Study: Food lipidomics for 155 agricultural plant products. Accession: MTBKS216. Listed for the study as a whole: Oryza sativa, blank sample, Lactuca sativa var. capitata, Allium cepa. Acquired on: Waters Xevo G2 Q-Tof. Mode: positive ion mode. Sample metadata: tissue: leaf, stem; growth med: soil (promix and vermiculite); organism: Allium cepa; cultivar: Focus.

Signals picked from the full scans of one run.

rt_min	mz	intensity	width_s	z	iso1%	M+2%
6.26	554.5524	5.6e2	9	-	-	-
6.28	868.6971	5.3e2	6	-	-	-
6.28	426.3052	3.5e2	11	-	-	-
6.28	909.5148	2.6e2	7	-	-	-
6.30	714.5069	9.3e2	27	-	-	-
6.30	688.4905	6.6e2	25	-	-	-
6.30	785.5612	4.3e2	18	-	-	-
6.30	908.5244	3.3e2	8	-	-	-
6.32	743.6623	9.1e2	8	-	-	-
6.32	744.5849	8.1e2	6	-	-	-
6.32	190.9606	6.5e2	11	-	-	-
6.32	673.6011	5.3e2	11	-	-	-
6.32	1010.8535	4.7e2	10	1	95	-
6.32	746.5931	3.3e2	9	-	-	-
6.34	391.2859	1.3e3	12	1	29	-
6.34	748.6124	1.1e3	7	-	-	-
6.34	413.7986	4.6e2	8	-	-	-
6.34	850.5804	3.4e2	8	-	-	-
6.34	395.3603	3.2e2	4	-	-	-
6.34	642.6085	3.0e2	8	-	-	-
6.36	780.0339	9.3e2	12	-	-	-
6.36	785.6057	7.1e2	8	-	-	-
6.36	613.5667	6.8e2	7	-	-	-
6.36	831.6705	4.6e2	10	-	-	-
6.36	689.4929	2.6e2	14	-	-	-
6.39	784.5451	8.0e2	6	-	-	-
6.39	786.6185	3.8e2	22	-	-	-
6.39	461.3707	3.7e2	7	-	-	-
6.40	597.4845	7.3e2	6	-	-	-
6.40	461.3808	4.0e2	8	-	-	-
6.40	535.4363	3.5e2	10	-	-	-
6.40	691.5150	3.1e2	15	-	-	-
6.41	716.6594	3.7e2	10	-	-	-
6.41	909.5307	3.7e2	8	-	-	-
6.44	892.5393	6.5e2	7	-	-	-
6.46	646.5860	7.2e2	7	-	-	-
6.46	781.5642	3.9e2	13	-	-	-
6.46	847.7151	3.7e2	25	-	-	-
6.46	887.5647	2.6e2	17	-	-	-
6.48	784.5550	9.4e2	8	-	-	-
6.48	738.6510	7.4e2	5	-	-	-
6.48	724.6726	6.0e2	11	-	-	-
6.48	611.4830	4.9e2	10	-	-	-
6.48	798.6443	4.7e2	9	-	-	-
6.50	844.6012	6.4e2	19	-	-	-
6.50	885.7076	5.3e2	10	-	-	-
6.50	907.5178	4.7e2	14	-	-	-
6.50	896.7122	4.0e2	9	-	-	-
6.50	787.6096	2.8e2	7	-	-	-
6.53	197.0812	6.5e2	7	-	-	-
6.53	147.9278	5.7e2	8	-	-	-
6.53	797.6383	5.4e2	8	-	-	-
6.53	821.6337	3.3e2	9	-	-	-
6.53	859.7100	3.2e2	10	-	-	-
6.53	765.6128	2.7e2	7	-	-	-
6.55	904.5713	5.7e2	9	-	-	-
6.55	878.6503	5.6e2	8	-	-	-
6.55	828.6909	4.9e2	3	-	-	-
6.55	823.6581	4.4e2	7	-	-	-
6.55	895.5288	4.1e2	10	-	-	-
6.55	279.1584	3.8e2	32	-	-	-
6.55	772.2530	3.0e2	3	-	-	-
6.55	786.5736	2.7e2	7	-	-	-
6.56	147.9319	1.1e3	16	-	-	-
6.56	383.3320	8.7e2	6	-	-	-
6.56	465.4710	6.2e2	10	-	-	-
6.56	129.1009	3.5e2	8	-	-	-
6.56	118.0888	2.8e2	12	-	-	-
6.58	470.5291	1.2e3	6	-	-	-
6.58	644.6105	2.6e2	8	-	-	-
6.59	391.2841	1.5e3	27	-	-	-
6.59	754.7374	1.0e3	4	1	42	-
6.59	149.9321	9.8e2	14	-	-	-
6.59	604.5765	4.5e2	3	-	-	-
6.59	615.5144	3.4e2	4	-	-	-
6.59	846.6996	2.7e2	6	-	-	-
6.60	756.5351	8.4e2	5	-	-	-
6.60	504.4814	8.1e2	3	-	-	-
6.60	188.9610	7.8e2	5	-	-	-
6.62	1462.9848	1.3e3	6	-	-	-
6.62	1032.8002	9.7e2	4	-	-	-
6.62	865.6935	9.0e2	4	1	61	-
6.62	885.7243	7.6e2	6	-	-	-
6.62	874.7404	5.3e2	4	-	-	-
6.62	982.8048	5.3e2	5	-	-	-
6.62	706.6845	4.2e2	3	-	-	-
6.62	697.4712	3.8e2	7	-	-	-
6.63	895.5479	8.4e2	7	-	-	-
6.63	814.6510	7.6e2	1	-	-	-
6.63	714.4992	5.5e2	9	-	-	-
6.63	756.5561	4.8e2	5	-	-	-
6.63	691.5245	4.4e2	4	-	-	-
6.63	601.5305	4.3e2	2	-	-	-
6.63	535.4217	4.0e2	7	-	-	-
6.63	1010.8489	3.6e2	16	-	-	-
6.63	171.1379	3.2e2	4	-	-	-
6.63	393.2824	2.8e2	4	-	-	-
6.63	784.5879	1.1e3	2	1	29	-
6.63	857.7296	1.0e3	4	-	-	-
6.63	632.5665	1.0e3	6	-	-	-
